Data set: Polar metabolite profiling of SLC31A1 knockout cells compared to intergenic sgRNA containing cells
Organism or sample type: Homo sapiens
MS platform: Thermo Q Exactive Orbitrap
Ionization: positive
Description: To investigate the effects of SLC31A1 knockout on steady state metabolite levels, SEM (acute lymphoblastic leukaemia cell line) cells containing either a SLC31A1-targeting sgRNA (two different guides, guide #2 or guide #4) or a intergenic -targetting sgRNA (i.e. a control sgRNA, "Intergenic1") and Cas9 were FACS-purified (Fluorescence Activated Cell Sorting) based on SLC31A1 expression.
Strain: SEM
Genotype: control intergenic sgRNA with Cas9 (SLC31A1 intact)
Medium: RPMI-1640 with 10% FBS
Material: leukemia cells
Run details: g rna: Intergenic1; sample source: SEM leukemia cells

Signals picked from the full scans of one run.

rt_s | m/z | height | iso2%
262 | 143.081 | 4.5e8 | -
262 | 125.071 | 3.0e7 | -
262 | 215.103 | 2.4e7 | -
262 | 83.060 | 2.3e6 | -
263 | 144.079 | 3.3e6 | -
264 | 143.077 | 2.7e6 | -
265 | 73.076 | 2.3e6 | -
270 | 156.065 | 7.1e6 | -
271 | 287.123 | 4.2e6 | -
271 | 295.109 | 3.1e6 | -
271 | 117.085 | 3.0e6 | -
272 | 251.102 | 6.4e6 | -
273 | 173.092 | 1.1e7 | -
274 | 186.076 | 1.9e7 | 1
274 | 269.113 | 4.4e6 | -
274 | 168.065 | 2.9e6 | -
278 | 129.066 | 3.4e7 | -
278 | 117.085 | 1.1e7 | -
278 | 114.066 | 6.6e6 | -
278 | 111.055 | 6.2e6 | -
281 | 73.076 | 2.4e6 | -
282 | 157.061 | 2.7e6 | -
286 | 245.113 | 2.3e6 | -
289 | 413.994 | 2.4e6 | -
290 | 88.076 | 2.5e6 | -
293 | 201.087 | 5.2e7 | 1
293 | 165.066 | 5.2e6 | -
293 | 187.108 | 2.7e6 | -
294 | 220.118 | 8.4e6 | 1
295 | 222.097 | 1.6e7 | -
295 | 120.066 | 4.5e6 | -
301 | 166.086 | 1.3e7 | -
301 | 120.081 | 1.1e7 | -
301 | 378.968 | 4.5e6 | -
302 | 176.113 | 3.2e7 | -
302 | 128.101 | 2.4e6 | -
303 | 129.105 | 3.0e7 | -
303 | 175.110 | 2.4e6 | -
303 | 126.101 | 2.3e6 | -
305 | 206.102 | 5.9e6 | -
305 | 129.066 | 5.3e6 | -
313 | 414.005 | 2.2e8 | 8
313 | 809.976 | 3.1e7 | 24
316 | 124.087 | 2.6e6 | -
318 | 158.118 | 2.3e7 | -
318 | 256.093 | 4.3e6 | -
318 | 120.081 | 2.7e6 | -
319 | 183.076 | 1.2e7 | -
319 | 171.076 | 5.3e6 | -
319 | 140.107 | 4.3e6 | -
319 | 197.092 | 4.2e6 | -
319 | 353.116 | 3.3e6 | 8
319 | 154.050 | 2.5e6 | -
319 | 127.050 | 2.4e6 | -
320 | 144.982 | 4.8e6 | 43
320 | 227.102 | 3.8e6 | -
320 | 120.066 | 3.3e6 | -
320 | 184.060 | 3.1e6 | -
320 | 213.087 | 2.4e6 | -
320 | 258.097 | 2.3e6 | -
321 | 275.076 | 3.1e6 | -
321 | 241.082 | 2.3e6 | -
321 | 188.092 | 2.3e6 | -
323 | 120.066 | 3.2e6 | -
324 | 155.081 | 2.6e7 | -
324 | 112.039 | 3.8e6 | -
324 | 232.081 | 3.7e6 | -
324 | 174.090 | 2.8e6 | -
325 | 173.092 | 3.7e8 | 1
325 | 137.071 | 8.2e6 | -
325 | 216.087 | 3.8e6 | -
325 | 214.071 | 3.6e6 | -
325 | 294.154 | 3.4e6 | -
327 | 130.050 | 4.1e6 | -
327 | 134.081 | 2.3e6 | -
328 | 158.118 | 2.4e7 | -
328 | 129.066 | 1.8e7 | -
328 | 112.039 | 4.3e6 | -
328 | 83.060 | 2.8e6 | -
329 | 111.055 | 3.0e7 | -
329 | 104.071 | 5.1e6 | -
331 | 175.071 | 3.1e6 | -
333 | 158.118 | 2.9e7 | -
334 | 171.113 | 4.5e6 | -
334 | 140.107 | 2.7e6 | -
335 | 132.102 | 4.4e7 | -
335 | 139.119 | 3.4e7 | -
335 | 86.096 | 1.5e7 | -
335 | 104.071 | 4.4e6 | -
335 | 86.060 | 3.3e6 | -
335 | 83.060 | 2.4e6 | -
336 | 159.076 | 5.8e7 | 1
336 | 92.110 | 1.0e7 | -
337 | 141.066 | 8.0e6 | -
339 | 86.096 | 1.2e7 | -
339 | 230.113 | 3.1e6 | -
342 | 192.087 | 1.7e8 | 1
342 | 171.113 | 4.9e6 | -
342 | 156.065 | 3.4e6 | -
343 | 215.055 | 4.2e6 | -
343 | 174.076 | 4.2e6 | -
343 | 176.092 | 3.6e6 | -
343 | 144.066 | 2.7e6 | -
347 | 206.102 | 1.5e7 | 1
347 | 225.087 | 2.3e6 | -
348 | 204.123 | 1.4e7 | -
349 | 144.982 | 3.3e6 | -
350 | 186.076 | 1.5e7 | -
350 | 153.066 | 2.8e6 | -
350 | 418.961 | 2.7e6 | -
351 | 171.076 | 1.2e7 | -
351 | 171.113 | 5.9e6 | -
351 | 168.066 | 3.6e6 | -
351 | 217.118 | 3.3e6 | -
354 | 222.097 | 1.7e7 | 1
357 | 92.110 | 1.3e7 | -
359 | 187.071 | 2.8e6 | -
360 | 132.102 | 4.3e7 | -
360 | 139.119 | 3.7e7 | -
360 | 86.096 | 2.0e7 | -
360 | 92.110 | 1.5e7 | -
363 | 217.082 | 8.2e6 | -
364 | 118.086 | 1.2e8 | -
365 | 231.097 | 1.7e7 | 1
366 | 102.055 | 2.7e7 | -
371 | 144.982 | 3.2e6 | -
372 | 103.058 | 2.3e6 | -
373 | 143.082 | 5.7e6 | -
373 | 83.060 | 2.3e6 | -
374 | 299.123 | 5.2e6 | -
375 | 176.092 | 5.6e6 | -
377 | 90.055 | 3.1e6 | -
380 | 138.049 | 9.0e6 | -
380 | 275.124 | 7.3e6 | -
380 | 150.058 | 6.1e6 | 6
380 | 188.071 | 3.8e6 | -
380 | 109.063 | 2.4e6 | -
380 | 209.092 | 2.3e6 | -
381 | 102.055 | 1.1e8 | 1
381 | 156.072 | 2.3e7 | -
381 | 90.055 | 4.1e6 | -
381 | 199.108 | 2.6e6 | -
382 | 84.044 | 4.4e6 | -
382 | 133.032 | 2.8e6 | -
383 | 203.103 | 2.2e8 | 1
385 | 125.071 | 7.7e6 | -
385 | 119.082 | 4.4e6 | -
388 | 120.066 | 9.2e7 | -
388 | 142.098 | 4.4e6 | -
388 | 72.044 | 3.5e6 | -
388 | 83.060 | 3.1e6 | -
388 | 123.055 | 2.6e6 | -
389 | 102.055 | 1.6e8 | 1
389 | 138.076 | 7.1e6 | -
389 | 84.044 | 5.6e6 | -
390 | 143.082 | 1.3e7 | -
390 | 90.055 | 4.8e6 | -
391 | 222.097 | 7.1e7 | 1
393 | 185.092 | 7.4e7 | -
393 | 167.081 | 5.8e6 | -
393 | 286.139 | 5.2e6 | -
393 | 215.103 | 4.1e6 | -
394 | 138.076 | 6.1e6 | -
394 | 260.113 | 2.5e6 | -
395 | 102.055 | 1.5e8 | -
396 | 217.082 | 2.3e6 | -
398 | 141.066 | 1.9e8 | -
398 | 159.076 | 1.6e8 | 1
398 | 123.055 | 1.5e7 | -
400 | 84.044 | 4.6e6 | -
403 | 119.082 | 6.0e6 | -
404 | 276.107 | 6.7e6 | 3
406 | 247.129 | 2.4e6 | -
411 | 213.087 | 5.5e6 | -
411 | 161.092 | 4.7e6 | -
412 | 129.066 | 1.2e7 | -
412 | 227.103 | 5.5e6 | -
412 | 280.139 | 3.5e6 | -
413 | 186.076 | 7.8e6 | -
413 | 198.076 | 7.8e6 | -
413 | 180.066 | 3.0e6 | -
413 | 130.050 | 2.7e6 | -
413 | 262.128 | 2.6e6 | -
414 | 201.087 | 1.3e7 | -
414 | 228.086 | 2.5e6 | -
414 | 199.071 | 2.4e6 | -
416 | 226.071 | 8.0e6 | -
416 | 230.066 | 7.0e6 | -
416 | 127.050 | 6.9e6 | -
416 | 286.092 | 3.4e6 | -
416 | 109.040 | 2.7e6 | -
416 | 220.082 | 2.5e6 | 8
417 | 154.050 | 8.9e7 | 1
417 | 260.076 | 2.7e7 | 2
417 | 126.055 | 1.8e7 | 2
417 | 149.071 | 1.7e7 | -
417 | 204.087 | 1.5e7 | -
417 | 136.039 | 7.6e6 | -
417 | 125.035 | 3.3e6 | -
417 | 143.045 | 3.2e6 | -
418 | 184.060 | 5.9e6 | -
418 | 156.066 | 5.1e6 | -
418 | 190.107 | 2.4e6 | -
419 | 157.061 | 1.0e8 | 1
419 | 139.050 | 9.8e7 | -
419 | 121.040 | 9.9e6 | -
419 | 231.097 | 7.3e6 | -
419 | 132.066 | 5.9e6 | -
419 | 185.056 | 2.9e6 | -
420 | 104.071 | 3.5e6 | -
421 | 173.056 | 7.8e6 | -
421 | 158.045 | 3.2e6 | -
423 | 183.076 | 8.6e6 | -
423 | 144.982 | 4.5e6 | -
424 | 202.119 | 7.1e6 | -
425 | 214.071 | 5.8e6 | -
425 | 191.103 | 5.6e6 | -
425 | 190.071 | 2.8e6 | -
426 | 157.061 | 5.1e7 | -
426 | 170.092 | 1.4e7 | -
426 | 261.108 | 4.3e6 | -
426 | 124.087 | 3.2e6 | -
426 | 196.060 | 2.2e6 | -
429 | 124.100 | 2.4e7 | -
429 | 118.086 | 2.3e7 | -
429 | 77.091 | 9.8e6 | -
429 | 150.076 | 6.5e6 | -
431 | 132.066 | 1.2e7 | -
431 | 140.034 | 8.9e6 | -
431 | 246.097 | 7.4e6 | -
431 | 72.081 | 3.7e6 | -
432 | 194.066 | 2.3e6 | -
433 | 215.103 | 5.0e6 | -
434 | 221.113 | 2.2e7 | -
434 | 122.084 | 6.7e6 | -
434 | 278.123 | 2.9e6 | -
435 | 222.097 | 1.3e8 | 1
436 | 244.079 | 1.1e7 | -
438 | 189.087 | 2.2e7 | 1
438 | 213.087 | 1.4e7 | -
438 | 171.076 | 4.7e6 | -
439 | 155.045 | 3.1e6 | -
440 | 117.074 | 1.8e7 | -
441 | 75.076 | 6.1e6 | -
442 | 229.082 | 7.1e6 | -
443 | 70.065 | 1.1e7 | -
444 | 116.071 | 4.4e8 | -
444 | 122.084 | 9.5e7 | -
444 | 121.081 | 3.6e6 | -
446 | 88.076 | 2.9e6 | -
447 | 184.060 | 2.1e8 | 1
447 | 173.056 | 2.8e7 | 1
447 | 179.081 | 1.3e7 | -
447 | 166.050 | 9.8e6 | -
447 | 138.055 | 6.0e6 | -
447 | 156.065 | 5.0e6 | -
447 | 116.067 | 2.8e6 | -
447 | 116.067 | 2.4e6 | -
452 | 247.092 | 3.8e7 | 1
454 | 150.076 | 6.1e6 | -
454 | 113.035 | 2.4e6 | -
455 | 169.061 | 1.0e7 | -
455 | 192.087 | 5.4e6 | -
456 | 230.077 | 5.0e6 | -
457 | 182.081 | 1.2e7 | -
457 | 136.076 | 4.8e6 | -
457 | 165.055 | 3.8e6 | -
458 | 187.071 | 4.0e7 | 1
458 | 192.108 | 2.2e7 | -
458 | 145.100 | 7.9e6 | -
458 | 174.085 | 6.8e6 | -
458 | 122.081 | 2.4e6 | -
459 | 290.087 | 5.0e6 | -
459 | 130.068 | 3.1e6 | -
459 | 273.108 | 3.0e6 | -
462 | 206.102 | 4.5e6 | -
465 | 171.076 | 4.5e7 | -
465 | 118.086 | 8.5e6 | -
466 | 189.087 | 1.7e8 | 1
466 | 217.082 | 4.9e7 | 1
466 | 153.066 | 1.8e7 | -
467 | 233.113 | 6.0e6 | -
467 | 257.077 | 3.5e6 | -
469 | 252.108 | 1.7e7 | -
470 | 162.112 | 2.5e7 | -
471 | 199.071 | 3.0e6 | -
471 | 227.103 | 2.9e6 | -
471 | 225.087 | 2.5e6 | -
472 | 120.066 | 7.4e6 | -
472 | 292.102 | 5.9e6 | -
473 | 294.082 | 5.0e6 | -
473 | 230.027 | 2.3e6 | -
474 | 246.108 | 6.4e6 | -
475 | 102.055 | 9.6e6 | -
475 | 146.118 | 6.4e6 | -
475 | 278.087 | 6.0e6 | -
475 | 202.071 | 4.7e6 | -
475 | 194.066 | 4.1e6 | -
477 | 234.097 | 1.8e7 | 2
477 | 130.050 | 5.6e6 | -
478 | 274.103 | 3.6e7 | -
478 | 201.087 | 2.3e7 | -
478 | 230.113 | 8.6e6 | -
478 | 89.034 | 2.6e6 | -
479 | 183.076 | 3.0e6 | -
479 | 170.045 | 2.3e6 | -
480 | 226.071 | 3.4e6 | -
480 | 245.113 | 2.4e6 | -
481 | 236.076 | 8.3e6 | -
482 | 204.087 | 2.2e7 | -
482 | 229.082 | 1.6e7 | -
482 | 212.056 | 2.8e6 | -
485 | 243.097 | 2.4e7 | -
485 | 175.108 | 4.7e6 | -
486 | 316.102 | 1.3e7 | 2
486 | 160.060 | 3.2e6 | -
486 | 422.032 | 2.5e6 | 8
487 | 256.045 | 3.0e6 | -
488 | 249.108 | 1.2e7 | -
488 | 261.108 | 9.0e6 | -
488 | 224.076 | 7.2e6 | -
488 | 104.071 | 5.7e6 | -
490 | 132.066 | 6.7e6 | -
490 | 257.065 | 2.3e6 | -
490 | 258.097 | 2.3e6 | -
494 | 166.053 | 3.1e7 | -
494 | 242.066 | 3.3e6 | -
495 | 225.048 | 8.0e6 | -
495 | 149.027 | 3.9e6 | -
495 | 158.092 | 3.5e6 | -
496 | 172.067 | 3.0e6 | -
496 | 141.066 | 2.9e6 | -
498 | 203.066 | 3.8e8 | 1
498 | 185.056 | 2.1e8 | 1
498 | 167.045 | 1.1e8 | 1
498 | 137.035 | 8.4e7 | -
498 | 155.045 | 2.3e7 | -
498 | 121.040 | 1.2e7 | -
498 | 139.050 | 8.4e6 | -
498 | 144.066 | 6.8e6 | -
498 | 123.055 | 4.6e6 | -
498 | 149.035 | 3.7e6 | -
498 | 204.064 | 2.8e6 | -
498 | 109.040 | 2.7e6 | -
498 | 291.118 | 2.5e6 | -
501 | 187.071 | 7.3e6 | -
501 | 120.066 | 4.7e6 | -
502 | 214.071 | 4.2e7 | 1
503 | 286.092 | 4.8e6 | -
504 | 160.060 | 1.2e7 | -
504 | 247.058 | 5.9e6 | -
504 | 346.113 | 3.1e6 | -
505 | 162.076 | 2.5e7 | -
505 | 178.071 | 1.4e7 | 2
506 | 236.076 | 3.9e7 | 1
506 | 293.098 | 1.9e7 | 2
506 | 392.118 | 1.3e7 | 4
506 | 298.093 | 5.5e6 | -
506 | 142.050 | 5.2e6 | 7
506 | 314.053 | 2.5e6 | -
508 | 217.082 | 5.6e7 | -
508 | 232.081 | 6.7e6 | -
508 | 143.045 | 5.8e6 | -
508 | 266.087 | 5.0e6 | 17
508 | 199.071 | 4.7e6 | -
509 | 244.081 | 1.1e7 | -
509 | 171.113 | 7.5e6 | -
509 | 323.012 | 4.8e6 | 8
509 | 174.076 | 3.9e6 | -
510 | 320.097 | 1.4e7 | 3
510 | 262.092 | 4.8e6 | -
510 | 257.113 | 2.5e6 | -
512 | 104.071 | 6.8e6 | -
512 | 216.087 | 3.8e6 | -
516 | 276.107 | 4.2e6 | -
516 | 259.092 | 3.3e6 | -
517 | 219.097 | 2.3e8 | 1
517 | 212.095 | 1.1e8 | 1
517 | 201.087 | 1.9e7 | -
517 | 183.076 | 7.7e6 | -
517 | 206.102 | 5.4e6 | -
517 | 153.066 | 4.7e6 | -
517 | 257.065 | 4.5e6 | -
517 | 277.103 | 4.0e6 | -
517 | 223.092 | 3.7e6 | -
518 | 212.055 | 2.8e7 | -
518 | 264.108 | 6.8e6 | -
518 | 294.118 | 3.5e6 | -
518 | 280.102 | 2.7e6 | -
518 | 191.066 | 2.6e6 | -
519 | 156.029 | 5.1e6 | -
520 | 192.087 | 8.2e6 | 13
520 | 203.055 | 4.5e6 | -
520 | 248.076 | 3.0e6 | -
521 | 238.092 | 2.8e7 | 2
521 | 190.071 | 2.5e7 | -
521 | 304.102 | 3.9e6 | -
521 | 239.139 | 2.9e6 | -
523 | 208.082 | 3.1e7 | 1
523 | 220.081 | 1.7e7 | -
